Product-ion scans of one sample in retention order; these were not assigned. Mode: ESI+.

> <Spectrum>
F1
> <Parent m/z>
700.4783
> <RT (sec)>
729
| mz | Height |
| ----- | ----- |
| 183.065 | 0.09 |
| 228.142 | 0.09 |
| 242.242 | 0.14 |
| 256.132 | 0.11 |
| 274.141 | 0.13 |
| 284.292 | 0.22 |
| 285.295 | 0.10 |
| 292.153 | 0.18 |
| 320.149 | 0.17 |
| 416.202 | 0.14 |
| 508.381 | 0.13 |
| 508.502 | 0.27 |
| 526.517 | 0.28 |
| 527.526 | 0.21 |
| 528.335 | 0.19 |
| 529.332 | 0.11 |
| 588.353 | 0.14 |
| 640.448 | 0.16 |
| 685.541 | 0.12 |
| 697.513 | 0.11 |
| 698.510 | 0.11 |
| 700.476 | 1.00 |
END

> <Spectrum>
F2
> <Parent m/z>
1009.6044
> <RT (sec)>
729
| mz | Height |
| ----- | ----- |
| 146.117 | 0.12 |
| 147.001 | 0.08 |
| 172.118 | 0.06 |
| 374.261 | 0.06 |
| 445.297 | 0.07 |
| 507.322 | 0.07 |
| 534.341 | 0.13 |
| 551.356 | 0.06 |
| 569.294 | 0.06 |
| 595.363 | 0.14 |
| 596.379 | 0.09 |
| 701.342 | 0.05 |
| 832.870 | 0.08 |
| 1005.684 | 0.13 |
| 1006.533 | 0.10 |
| 1006.695 | 0.10 |
| 1009.598 | 1.00 |
END

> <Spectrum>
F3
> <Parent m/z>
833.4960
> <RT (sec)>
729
| mz | Height |
| ----- | ----- |
| 133.105 | 0.09 |
| 152.081 | 0.07 |
| 161.082 | 0.12 |
| 184.069 | 0.06 |
| 325.178 | 0.07 |
| 329.157 | 0.08 |
| 357.239 | 0.06 |
| 372.240 | 0.08 |
| 374.250 | 0.09 |
| 401.264 | 0.15 |
| 419.279 | 0.06 |
| 463.298 | 0.16 |
| 476.313 | 0.09 |
| 481.235 | 0.13 |
| 495.346 | 0.08 |
| 505.381 | 0.09 |
| 506.285 | 0.08 |
| 527.267 | 0.12 |
| 812.540 | 0.09 |
| 830.554 | 0.10 |
| 831.558 | 0.13 |
| 833.489 | 1.00 |
END

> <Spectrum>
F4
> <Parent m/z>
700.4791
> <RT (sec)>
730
| mz | Height |
| ----- | ----- |
| 228.134 | 0.05 |
| 246.142 | 0.07 |
| 256.135 | 0.10 |
| 274.143 | 0.09 |
| 275.147 | 0.06 |
| 284.294 | 0.07 |
| 292.157 | 0.06 |
| 302.138 | 0.14 |
| 302.304 | 0.05 |
| 303.145 | 0.05 |
| 320.148 | 0.37 |
| 416.196 | 0.08 |
| 508.375 | 0.06 |
| 508.501 | 0.07 |
| 526.521 | 0.10 |
| 527.522 | 0.08 |
| 528.332 | 0.15 |
| 529.337 | 0.06 |
| 589.340 | 0.05 |
| 640.450 | 0.15 |
| 641.454 | 0.07 |
| 700.474 | 1.00 |
END

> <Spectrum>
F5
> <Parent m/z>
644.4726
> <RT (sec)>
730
| mz | Height |
| ----- | ----- |
| 107.085 | 0.06 |
| 123.026 | 0.06 |
| 133.101 | 0.06 |
| 135.114 | 0.08 |
| 141.037 | 0.06 |
| 145.099 | 0.06 |
| 181.096 | 0.06 |
| 189.127 | 0.07 |
| 262.249 | 0.07 |
| 356.203 | 0.08 |
| 358.222 | 0.14 |
| 370.220 | 0.11 |
| 372.233 | 0.17 |
| 373.237 | 0.06 |
| 388.230 | 0.15 |
| 389.230 | 0.12 |
| 390.246 | 1.00 |
| 391.248 | 0.22 |
| 392.246 | 0.15 |
| 627.509 | 0.06 |
| 642.463 | 0.06 |
| 644.471 | 0.14 |
END

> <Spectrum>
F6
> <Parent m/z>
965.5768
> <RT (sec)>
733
| mz | Height |
| ----- | ----- |
| 170.033 | 0.08 |
| 233.179 | 0.08 |
| 336.280 | 0.08 |
| 445.288 | 0.10 |
| 463.295 | 0.07 |
| 464.295 | 0.06 |
| 489.317 | 0.07 |
| 507.317 | 0.09 |
| 518.173 | 0.08 |
| 519.370 | 0.13 |
| 551.350 | 0.11 |
| 569.289 | 0.06 |
| 595.383 | 0.12 |
| 700.482 | 0.07 |
| 713.454 | 0.06 |
| 728.085 | 0.08 |
| 798.536 | 0.05 |
| 944.582 | 0.10 |
| 962.704 | 0.11 |
| 963.570 | 0.09 |
| 963.747 | 0.08 |
| 965.574 | 1.00 |
END

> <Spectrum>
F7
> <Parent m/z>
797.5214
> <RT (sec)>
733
| mz | Height |
| ----- | ----- |
| 109.027 | 0.07 |
| 146.121 | 0.07 |
| 172.124 | 0.08 |
| 204.156 | 0.07 |
| 214.133 | 0.07 |
| 229.165 | 0.07 |
| 236.070 | 0.07 |
| 311.258 | 0.10 |
| 323.113 | 0.09 |
| 453.249 | 0.12 |
| 493.268 | 0.10 |
| 495.296 | 0.28 |
| 496.298 | 0.07 |
| 497.305 | 0.08 |
| 526.351 | 0.06 |
| 544.290 | 0.09 |
| 545.309 | 0.08 |
| 779.081 | 0.08 |
| 793.538 | 0.09 |
| 794.516 | 0.06 |
| 795.569 | 0.15 |
| 797.520 | 1.00 |
END

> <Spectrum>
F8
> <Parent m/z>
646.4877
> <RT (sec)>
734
| mz | Height |
| ----- | ----- |
| 97.013 | 0.11 |
| 99.029 | 0.12 |
| 105.069 | 0.12 |
| 113.043 | 0.09 |
| 151.061 | 0.12 |
| 154.050 | 0.09 |
| 179.085 | 0.10 |
| 356.200 | 0.19 |
| 358.218 | 0.28 |
| 372.236 | 0.25 |
| 373.232 | 0.14 |
| 374.226 | 0.13 |
| 388.229 | 0.69 |
| 389.237 | 0.20 |
| 390.246 | 1.00 |
| 391.252 | 0.47 |
| 392.243 | 0.13 |
| 423.203 | 0.11 |
| 630.624 | 0.11 |
| 643.470 | 0.11 |
| 644.469 | 0.41 |
| 646.488 | 0.88 |
END

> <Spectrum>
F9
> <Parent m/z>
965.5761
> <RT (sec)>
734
| mz | Height |
| ----- | ----- |
| 146.119 | 0.06 |
| 173.133 | 0.06 |
| 291.235 | 0.06 |
| 311.259 | 0.07 |
| 351.103 | 0.06 |
| 372.236 | 0.05 |
| 394.218 | 0.04 |
| 402.274 | 0.05 |
| 463.305 | 0.05 |
| 490.331 | 0.05 |
| 509.334 | 0.04 |
| 519.367 | 0.12 |
| 525.252 | 0.04 |
| 551.354 | 0.09 |
| 554.410 | 0.06 |
| 569.284 | 0.07 |
| 595.377 | 0.04 |
| 597.404 | 0.08 |
| 797.516 | 0.08 |
| 798.529 | 0.05 |
| 844.464 | 0.07 |
| 965.576 | 1.00 |
END

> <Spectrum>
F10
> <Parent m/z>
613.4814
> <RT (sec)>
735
| mz | Height |
| ----- | ----- |
| 118.128 | 0.26 |
| 159.113 | 0.38 |
| 204.141 | 0.24 |
| 311.257 | 0.77 |
| 312.262 | 0.32 |
| 324.293 | 0.33 |
| 344.240 | 0.38 |
| 345.267 | 0.27 |
| 354.329 | 0.31 |
| 359.257 | 0.31 |
| 390.192 | 0.34 |
| 390.249 | 0.48 |
| 502.310 | 0.60 |
| 503.320 | 0.50 |
| 568.485 | 0.38 |
| 577.411 | 0.25 |
| 595.474 | 0.31 |
| 596.474 | 0.31 |
| 596.519 | 0.35 |
| 611.426 | 0.32 |
| 611.520 | 0.28 |
| 613.473 | 1.00 |
END

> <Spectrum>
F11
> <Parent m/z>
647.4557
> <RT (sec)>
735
| mz | Height |
| ----- | ----- |
| 105.067 | 0.06 |
| 131.085 | 0.05 |
| 169.101 | 0.05 |
| 183.120 | 0.07 |
| 220.113 | 0.05 |
| 258.130 | 0.05 |
| 314.193 | 0.06 |
| 356.203 | 0.13 |
| 358.218 | 0.11 |
| 370.220 | 0.06 |
| 372.235 | 0.14 |
| 373.238 | 0.10 |
| 388.231 | 0.14 |
| 390.246 | 0.31 |
| 391.246 | 0.19 |
| 423.195 | 0.08 |
| 507.328 | 0.05 |
| 517.316 | 0.05 |
| 535.324 | 0.16 |
| 644.468 | 0.13 |
| 645.483 | 0.17 |
| 647.452 | 1.00 |
END

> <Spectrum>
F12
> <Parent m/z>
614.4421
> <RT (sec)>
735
| mz | Height |
| ----- | ----- |
| 159.113 | 0.07 |
| 285.224 | 0.08 |
| 299.208 | 0.05 |
| 311.261 | 0.12 |
| 324.282 | 0.06 |
| 359.263 | 0.07 |
| 372.174 | 0.05 |
| 390.192 | 0.10 |
| 390.244 | 0.07 |
| 411.334 | 0.05 |
| 422.338 | 0.05 |
| 433.839 | 0.05 |
| 446.254 | 0.06 |
| 502.314 | 0.31 |
| 503.308 | 0.10 |
| 574.280 | 0.06 |
| 597.548 | 0.05 |
| 611.362 | 0.05 |
| 611.439 | 0.07 |
| 612.406 | 0.05 |
| 612.512 | 0.05 |
| 614.440 | 1.00 |
END

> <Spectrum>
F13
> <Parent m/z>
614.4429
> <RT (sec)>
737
| mz | Height |
| ----- | ----- |
| 109.099 | 0.02 |
| 171.116 | 0.03 |
| 278.246 | 0.03 |
| 312.329 | 0.03 |
| 316.116 | 0.03 |
| 319.264 | 0.03 |
| 324.290 | 0.03 |
| 359.234 | 0.02 |
| 372.173 | 0.04 |
| 390.188 | 0.10 |
| 390.244 | 0.02 |
| 391.188 | 0.04 |
| 419.285 | 0.02 |
| 428.242 | 0.04 |
| 446.250 | 0.03 |
| 502.316 | 0.25 |
| 503.317 | 0.10 |
| 558.385 | 0.03 |
| 574.270 | 0.08 |
| 575.283 | 0.05 |
| 611.361 | 0.02 |
| 614.439 | 1.00 |
END

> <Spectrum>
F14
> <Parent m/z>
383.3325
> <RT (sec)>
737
| mz | Height |
| ----- | ----- |
| 97.064 | 0.12 |
| 98.067 | 0.06 |
| 107.054 | 0.06 |
| 109.065 | 0.21 |
| 129.075 | 0.07 |
| 149.129 | 0.06 |
| 159.124 | 0.13 |
| 175.150 | 0.04 |
| 177.132 | 0.05 |
| 197.139 | 0.06 |
| 199.965 | 0.05 |
| 242.825 | 0.06 |
| 243.181 | 0.05 |
| 272.154 | 0.06 |
| 367.327 | 0.08 |
| 381.314 | 0.15 |
| 383.329 | 1.00 |
END

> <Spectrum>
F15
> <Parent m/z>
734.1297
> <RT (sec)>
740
| mz | Height |
| ----- | ----- |
| 107.083 | 0.36 |
| 146.115 | 0.90 |
| 181.047 | 0.29 |
| 236.158 | 0.31 |
| 261.075 | 0.35 |
| 271.078 | 0.40 |
| 297.096 | 0.34 |
| 298.100 | 0.32 |
| 437.346 | 0.32 |
| 467.104 | 1.00 |
| 469.114 | 0.29 |
| 561.349 | 0.50 |
| 619.403 | 0.29 |
| 621.361 | 0.46 |
| 673.466 | 0.92 |
| 674.467 | 0.53 |
| 675.496 | 0.31 |
| 715.518 | 0.32 |
| 731.466 | 0.38 |
| 731.549 | 0.46 |
| 732.447 | 0.32 |
| 732.567 | 0.41 |
END

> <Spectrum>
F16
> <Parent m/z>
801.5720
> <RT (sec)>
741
| mz | Height |
| ----- | ----- |
| 133.978 | 0.06 |
| 223.098 | 0.06 |
| 227.200 | 0.11 |
| 306.128 | 0.04 |
| 351.102 | 0.04 |
| 389.178 | 0.06 |
| 402.181 | 0.06 |
| 483.447 | 0.04 |
| 504.296 | 0.04 |
| 507.273 | 0.15 |
| 566.282 | 0.07 |
| 608.307 | 0.06 |
| 699.095 | 0.06 |
| 797.515 | 0.06 |
| 797.625 | 0.05 |
| 798.718 | 0.04 |
| 799.530 | 0.07 |
| 799.623 | 0.13 |
| 801.569 | 1.00 |
END

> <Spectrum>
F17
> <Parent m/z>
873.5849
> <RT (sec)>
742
| mz | Height |
| ----- | ----- |
| 126.004 | 0.23 |
| 146.983 | 0.23 |
| 156.146 | 0.24 |
| 214.052 | 0.25 |
| 247.205 | 0.33 |
| 257.127 | 0.22 |
| 272.154 | 0.23 |
| 291.230 | 0.51 |
| 401.267 | 0.29 |
| 419.282 | 0.38 |
| 463.310 | 1.00 |
| 525.252 | 0.44 |
| 619.443 | 0.34 |
| 752.498 | 0.22 |
| 753.550 | 0.28 |
| 791.571 | 0.21 |
| 813.561 | 0.39 |
| 855.562 | 0.32 |
| 856.570 | 0.25 |
| 870.616 | 0.38 |
| 871.573 | 0.24 |
| 873.579 | 0.96 |
END

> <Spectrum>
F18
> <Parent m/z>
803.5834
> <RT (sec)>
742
| mz | Height |
| ----- | ----- |
| 104.110 | 0.08 |
| 120.878 | 0.08 |
| 146.117 | 0.19 |
| 164.064 | 0.08 |
| 173.133 | 0.08 |
| 280.158 | 0.09 |
| 283.165 | 0.23 |
| 284.167 | 0.09 |
| 339.230 | 0.08 |
| 340.248 | 0.08 |
| 468.290 | 0.09 |
| 507.271 | 0.16 |
| 508.272 | 0.21 |
| 521.124 | 0.08 |
| 632.365 | 0.08 |
| 641.334 | 0.08 |
| 741.542 | 0.11 |
| 745.495 | 0.08 |
| 800.562 | 0.15 |
| 800.606 | 0.23 |
| 801.562 | 0.63 |
| 803.585 | 1.00 |
END

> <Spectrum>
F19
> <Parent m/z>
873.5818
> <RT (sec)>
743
| mz | Height |
| ----- | ----- |
| 208.119 | 0.21 |
| 336.221 | 0.19 |
| 372.183 | 0.19 |
| 419.270 | 0.19 |
| 423.242 | 0.28 |
| 445.298 | 0.26 |
| 463.296 | 0.30 |
| 464.305 | 0.25 |
| 481.226 | 0.39 |
| 507.329 | 0.42 |
| 543.253 | 0.20 |
| 569.292 | 0.27 |
| 593.270 | 0.21 |
| 619.437 | 0.20 |
| 791.587 | 0.22 |
| 792.568 | 0.20 |
| 813.566 | 0.28 |
| 814.568 | 0.19 |
| 855.534 | 0.33 |
| 856.545 | 0.25 |
| 869.838 | 0.21 |
| 873.577 | 1.00 |
END

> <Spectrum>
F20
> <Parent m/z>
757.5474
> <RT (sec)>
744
| mz | Height |
| ----- | ----- |
| 109.103 | 0.05 |
| 161.108 | 0.04 |
| 224.114 | 0.04 |
| 227.205 | 0.03 |
| 263.293 | 0.05 |
| 298.079 | 0.05 |
| 367.173 | 0.03 |
| 390.248 | 0.03 |
| 490.331 | 0.04 |
| 494.349 | 0.04 |
| 535.316 | 0.05 |
| 590.486 | 0.06 |
| 647.445 | 0.09 |
| 648.436 | 0.05 |
| 736.615 | 0.05 |
| 754.515 | 0.03 |
| 754.600 | 0.04 |
| 754.636 | 0.04 |
| 755.439 | 0.07 |
| 755.517 | 0.05 |
| 755.639 | 0.05 |
| 757.544 | 1.00 |
END

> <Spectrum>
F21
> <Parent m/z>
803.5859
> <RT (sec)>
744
| mz | Height |
| ----- | ----- |
| 128.104 | 0.06 |
| 146.111 | 0.08 |
| 258.136 | 0.08 |
| 283.169 | 0.17 |
| 284.169 | 0.05 |
| 309.099 | 0.09 |
| 311.107 | 0.10 |
| 339.224 | 0.05 |
| 422.248 | 0.06 |
| 435.242 | 0.10 |
| 507.271 | 0.14 |
| 515.239 | 0.05 |
| 516.249 | 0.05 |
| 529.401 | 0.07 |
| 533.316 | 0.07 |
| 633.305 | 0.13 |
| 747.500 | 0.07 |
| 800.542 | 0.23 |
| 800.606 | 0.17 |
| 800.942 | 0.08 |
| 801.569 | 0.34 |
| 803.582 | 1.00 |
END

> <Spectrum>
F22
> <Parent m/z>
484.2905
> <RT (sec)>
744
| mz | Height |
| ----- | ----- |
| 236.128 | 0.08 |
| 481.261 | 0.06 |
| 482.266 | 0.15 |
| 482.313 | 0.09 |
| 482.412 | 0.09 |
| 484.288 | 1.00 |
END

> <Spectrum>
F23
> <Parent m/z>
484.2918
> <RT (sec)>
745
| mz | Height |
| ----- | ----- |
| 171.121 | 0.03 |
| 179.129 | 0.02 |
| 256.264 | 0.03 |
| 382.319 | 0.03 |
| 453.312 | 0.02 |
| 466.450 | 0.02 |
| 481.269 | 0.03 |
| 481.386 | 0.02 |
| 482.196 | 0.03 |
| 482.283 | 0.02 |
| 482.358 | 0.02 |
| 482.411 | 0.05 |
| 482.461 | 0.02 |
| 484.288 | 1.00 |
END

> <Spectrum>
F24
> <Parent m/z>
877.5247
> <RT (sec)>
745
| mz | Height |
| ----- | ----- |
| 146.119 | 0.07 |
| 231.218 | 0.05 |
| 264.269 | 0.06 |
| 357.238 | 0.05 |
| 401.273 | 0.07 |
| 402.265 | 0.07 |
| 445.293 | 0.07 |
| 454.374 | 0.05 |
| 463.306 | 0.12 |
| 464.302 | 0.06 |
| 481.232 | 0.06 |
| 499.243 | 0.11 |
| 507.330 | 0.21 |
| 525.260 | 0.09 |
| 619.289 | 0.06 |
| 873.578 | 0.06 |
| 874.092 | 0.06 |
| 874.574 | 0.07 |
| 874.636 | 0.08 |
| 875.478 | 0.07 |
| 875.590 | 0.07 |
| 877.519 | 1.00 |
END

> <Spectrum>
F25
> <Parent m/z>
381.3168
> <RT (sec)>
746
| mz | Height |
| ----- | ----- |
| 130.160 | 0.06 |
| 132.054 | 0.04 |
| 144.090 | 0.04 |
| 168.098 | 0.05 |
| 174.095 | 0.04 |
| 181.102 | 0.05 |
| 181.820 | 0.06 |
| 183.116 | 0.06 |
| 197.130 | 0.06 |
| 209.130 | 0.04 |
| 211.148 | 0.06 |
| 213.121 | 0.04 |
| 214.131 | 0.07 |
| 225.163 | 0.05 |
| 228.152 | 0.04 |
| 241.162 | 0.06 |
| 253.196 | 0.04 |
| 268.180 | 0.11 |
| 333.274 | 0.05 |
| 340.359 | 0.09 |
| 379.219 | 0.04 |
| 381.316 | 1.00 |
END

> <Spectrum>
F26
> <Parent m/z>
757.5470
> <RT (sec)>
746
| mz | Height |
| ----- | ----- |
| 149.058 | 0.05 |
| 206.165 | 0.05 |
| 217.109 | 0.04 |
| 224.169 | 0.05 |
| 254.164 | 0.05 |
| 312.211 | 0.05 |
| 338.281 | 0.05 |
| 369.233 | 0.04 |
| 390.251 | 0.04 |
| 505.246 | 0.04 |
| 535.324 | 0.06 |
| 557.371 | 0.03 |
| 572.375 | 0.04 |
| 574.515 | 0.04 |
| 590.483 | 0.03 |
| 647.450 | 0.09 |
| 754.533 | 0.05 |
| 755.471 | 0.03 |
| 755.527 | 0.07 |
| 757.544 | 1.00 |
END

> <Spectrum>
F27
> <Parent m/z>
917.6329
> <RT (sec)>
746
| mz | Height |
| ----- | ----- |
| 305.102 | 0.15 |
| 307.077 | 0.10 |
| 325.101 | 0.10 |
| 351.106 | 0.20 |
| 445.290 | 0.17 |
| 507.342 | 0.13 |
| 551.352 | 0.09 |
| 579.256 | 0.14 |
| 633.357 | 0.08 |
| 639.271 | 0.10 |
| 745.492 | 0.08 |
| 789.998 | 0.09 |
| 804.539 | 0.13 |
| 857.630 | 0.10 |
| 858.615 | 0.12 |
| 885.560 | 0.15 |
| 899.555 | 0.13 |
| 900.598 | 0.10 |
| 913.646 | 0.08 |
| 914.594 | 0.15 |
| 915.610 | 0.20 |
| 917.630 | 1.00 |
END

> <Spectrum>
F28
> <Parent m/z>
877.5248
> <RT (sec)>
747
| mz | Height |
| ----- | ----- |
| 153.133 | 0.04 |
| 222.137 | 0.05 |
| 291.230 | 0.05 |
| 389.210 | 0.04 |
| 401.270 | 0.13 |
| 402.269 | 0.05 |
| 419.275 | 0.07 |
| 445.288 | 0.09 |
| 446.301 | 0.08 |
| 463.305 | 0.13 |
| 499.242 | 0.04 |
| 507.325 | 0.06 |
| 543.285 | 0.04 |
| 569.280 | 0.06 |
| 583.727 | 0.05 |
| 856.515 | 0.05 |
| 873.633 | 0.06 |
| 874.581 | 0.05 |
| 875.485 | 0.05 |
| 875.577 | 0.05 |
| 875.643 | 0.05 |
| 877.518 | 1.00 |
END

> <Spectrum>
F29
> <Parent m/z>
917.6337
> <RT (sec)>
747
| mz | Height |
| ----- | ----- |
| 261.115 | 0.09 |
| 351.107 | 0.14 |
| 401.265 | 0.09 |
| 439.146 | 0.12 |
| 445.294 | 0.19 |
| 463.304 | 0.12 |
| 469.340 | 0.14 |
| 484.288 | 0.15 |
| 507.330 | 0.28 |
| 569.279 | 0.10 |
| 606.235 | 0.09 |
| 639.285 | 0.09 |
| 677.974 | 0.09 |
| 789.983 | 0.13 |
| 857.611 | 0.18 |
| 858.617 | 0.09 |
| 900.565 | 0.10 |
| 914.595 | 0.22 |
| 914.643 | 0.18 |
| 915.602 | 0.20 |
| 915.653 | 0.13 |
| 917.627 | 1.00 |
END

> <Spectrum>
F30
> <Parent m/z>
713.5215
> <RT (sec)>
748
| mz | Height |
| ----- | ----- |
| 121.073 | 0.02 |
| 151.056 | 0.03 |
| 161.135 | 0.02 |
| 236.161 | 0.02 |
| 256.130 | 0.02 |
| 286.856 | 0.02 |
| 379.211 | 0.02 |
| 390.262 | 0.05 |
| 448.813 | 0.02 |
| 456.367 | 0.02 |
| 474.382 | 0.03 |
| 489.837 | 0.02 |
| 513.341 | 0.02 |
| 657.625 | 0.02 |
| 694.571 | 0.03 |
| 709.219 | 0.02 |
| 710.411 | 0.02 |
| 710.584 | 0.03 |
| 710.623 | 0.03 |
| 711.454 | 0.02 |
| 711.643 | 0.03 |
| 713.517 | 1.00 |
END

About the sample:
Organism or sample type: Cyanobacteria
MS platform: maXis
Preparation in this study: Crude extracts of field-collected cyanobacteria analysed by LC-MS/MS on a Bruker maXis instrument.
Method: maXis LC-MS/MS
Material: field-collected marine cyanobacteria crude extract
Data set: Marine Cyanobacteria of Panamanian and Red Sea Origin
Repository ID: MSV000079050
